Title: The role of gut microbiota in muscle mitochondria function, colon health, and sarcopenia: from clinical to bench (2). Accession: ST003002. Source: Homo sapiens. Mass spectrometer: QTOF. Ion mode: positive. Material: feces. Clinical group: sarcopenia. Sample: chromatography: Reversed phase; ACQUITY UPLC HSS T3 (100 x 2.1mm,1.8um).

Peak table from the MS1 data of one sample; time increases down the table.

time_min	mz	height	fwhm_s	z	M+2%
1.24	188.980	2.7e2	2	-	-
1.25	203.092	8.9e2	3	-	-
1.25	225.074	6.2e2	2	-	-
1.25	283.058	6.1e2	2	-	-
1.25	279.033	4.8e2	2	-	-
1.25	108.081	4.8e2	3	-	-
1.25	231.966	4.7e2	3	-	-
1.25	167.023	4.5e2	3	-	-
1.25	257.977	4.3e2	7	-	-
1.25	346.196	4.0e2	3	-	-
1.25	110.975	3.1e2	4	-	-
1.25	200.071	3.0e2	2	-	-
1.25	251.139	2.8e2	3	-	-
1.26	156.980	1.1e3	5	-	-
1.26	132.085	1.1e3	3	-	-
1.26	130.087	8.6e2	6	-	-
1.26	202.032	8.4e2	3	-	-
1.26	242.112	6.6e2	5	-	-
1.26	231.083	5.9e2	7	-	-
1.26	234.995	5.4e2	3	-	-
1.26	202.144	5.3e2	4	-	-
1.26	169.097	5.2e2	15	-	-
1.26	223.107	4.3e2	5	-	-
1.26	240.129	4.2e2	4	-	-
1.26	217.155	1.2e3	5	-	-
1.26	196.097	1.1e3	5	-	-
1.26	170.092	4.1e2	5	-	-
1.26	351.103	3.7e2	2	-	-
1.27	226.108	7.2e2	6	-	-
1.27	251.074	5.9e2	2	-	-
1.27	295.164	5.2e2	4	-	-
1.27	267.134	2.8e2	3	-	-
1.27	297.144	2.7e2	4	-	-
1.28	410.177	8.7e2	4	-	-
1.28	335.131	8.6e2	6	-	-
1.28	267.057	7.7e2	3	-	-
1.28	159.028	6.8e2	4	-	-
1.28	427.229	6.1e2	3	-	-
1.28	204.008	5.6e2	3	-	-
1.28	119.035	5.1e2	3	-	-
